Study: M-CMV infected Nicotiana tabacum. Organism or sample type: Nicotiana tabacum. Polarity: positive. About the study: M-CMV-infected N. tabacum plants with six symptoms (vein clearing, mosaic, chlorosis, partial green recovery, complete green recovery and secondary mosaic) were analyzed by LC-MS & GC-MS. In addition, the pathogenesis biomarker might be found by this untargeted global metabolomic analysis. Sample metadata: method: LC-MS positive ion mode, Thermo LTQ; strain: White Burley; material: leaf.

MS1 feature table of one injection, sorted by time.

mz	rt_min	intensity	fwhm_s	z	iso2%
643.6	5.06	2.8e4	4	-	-
638.2	5.06	2.7e4	5	-	-
793.5	5.06	2.4e4	8	-	-
854.0	5.06	2.1e4	9	-	-
994.6	5.06	1.8e4	5	-	-
862.5	5.06	1.3e4	4	-	-
257.2	5.07	7.1e4	3	-	-
437.4	5.07	6.6e4	1	1	-
274.6	5.07	6.2e4	2	-	-
374.4	5.07	5.4e4	3	1	-
284.4	5.07	4.8e4	3	-	-
298.4	5.07	4.6e4	1	-	-
583.6	5.07	3.1e4	6	-	-
991.7	5.07	2.6e4	6	1	-
639.1	5.07	2.5e4	3	-	-
792.7	5.07	2.3e4	4	-	-
644.4	5.07	1.9e4	6	-	-
466.3	5.07	1.9e4	4	-	-
366.3	5.07	1.8e4	9	-	-
893.5	5.07	1.4e4	3	-	-
297.2	5.07	6.5e4	2	-	-
286.5	5.07	4.9e4	2	-	-
334.3	5.07	3.2e4	4	-	-
603.5	5.07	2.6e4	4	1	-
282.2	5.07	2.3e4	3	-	-
256.3	5.07	1.9e4	5	-	-
990.5	5.07	1.9e4	5	-	-
814.7	5.07	1.8e4	6	1	-
876.0	5.07	1.5e4	5	-	-
703.1	5.07	1.4e4	3	-	-
250.2	5.08	3.9e4	3	-	-
165.0	5.08	3.0e4	25	-	-
598.2	5.08	3.0e4	3	-	-
713.6	5.08	2.4e4	5	-	-
365.4	5.08	2.3e4	6	-	-
397.2	5.08	1.6e4	5	-	-
835.6	5.08	1.6e4	6	-	-
579.1	5.08	1.4e4	3	-	-
626.2	5.09	6.3e4	3	-	-
342.4	5.09	2.5e4	3	-	-
792.4	5.09	2.1e4	5	-	-
766.0	5.09	1.9e4	6	-	-
878.2	5.09	1.9e4	5	-	-
892.0	5.09	1.9e4	4	-	-
211.2	5.09	1.8e4	11	-	-
403.4	5.09	1.7e4	10	-	-
861.6	5.09	1.5e4	4	-	-
451.3	5.09	1.4e4	5	-	-
659.4	5.10	4.4e4	3	1	-
891.0	5.10	1.5e4	6	-	-
719.5	5.10	1.4e4	10	-	-
710.1	5.10	6.8e4	4	1	21
359.3	5.10	6.2e4	2	-	-
381.3	5.10	5.8e4	2	1	-
320.2	5.10	4.2e4	2	-	-
360.3	5.10	3.1e4	7	-	-
376.4	5.10	3.0e4	2	-	-
728.7	5.10	2.8e4	3	-	-
727.6	5.10	2.5e4	2	-	-
323.3	5.10	2.0e4	8	-	-
725.6	5.10	1.9e4	5	-	-
866.0	5.10	1.7e4	5	-	-
285.3	5.10	1.6e4	11	-	-
214.2	5.10	1.5e4	5	-	-
692.6	5.10	1.3e4	9	-	-
973.8	5.10	1.3e4	6	-	-
714.6	5.10	1.3e4	3	-	-
710.4	5.11	6.8e4	3	1	21
340.2	5.11	5.0e4	3	-	-
709.4	5.11	4.0e4	2	-	-
610.4	5.11	2.7e4	3	-	-
319.4	5.11	2.6e4	3	-	-
567.5	5.11	2.6e4	3	1	-
708.0	5.11	2.5e4	5	-	-
901.8	5.11	2.3e4	10	-	-
265.2	5.11	1.9e4	4	-	-
584.7	5.11	1.9e4	3	1	-
674.8	5.11	1.8e4	2	-	-
527.6	5.11	1.7e4	3	-	-
739.5	5.11	1.6e4	2	-	-
726.6	5.11	1.6e4	2	-	-
783.2	5.11	1.5e4	4	-	-
734.4	5.11	1.4e4	3	-	-
262.2	5.11	1.4e4	15	-	-
662.6	5.11	1.3e4	2	-	-
685.1	5.11	1.3e4	5	-	-
254.3	5.12	3.6e4	2	-	-
667.0	5.12	3.2e4	3	-	-
614.6	5.12	3.0e4	2	-	-
936.6	5.12	2.5e4	4	-	-
402.5	5.12	1.8e4	8	-	-
656.9	5.12	1.8e4	3	-	-
906.8	5.12	1.6e4	6	-	-
902.4	5.12	1.6e4	2	-	-
930.8	5.12	1.5e4	4	-	-
259.2	5.12	1.4e4	6	-	-
261.2	5.12	1.4e4	10	-	-
158.3	5.12	1.4e4	2	-	-
522.3	5.12	1.3e4	8	-	-
746.5	5.12	6.3e4	2	-	-
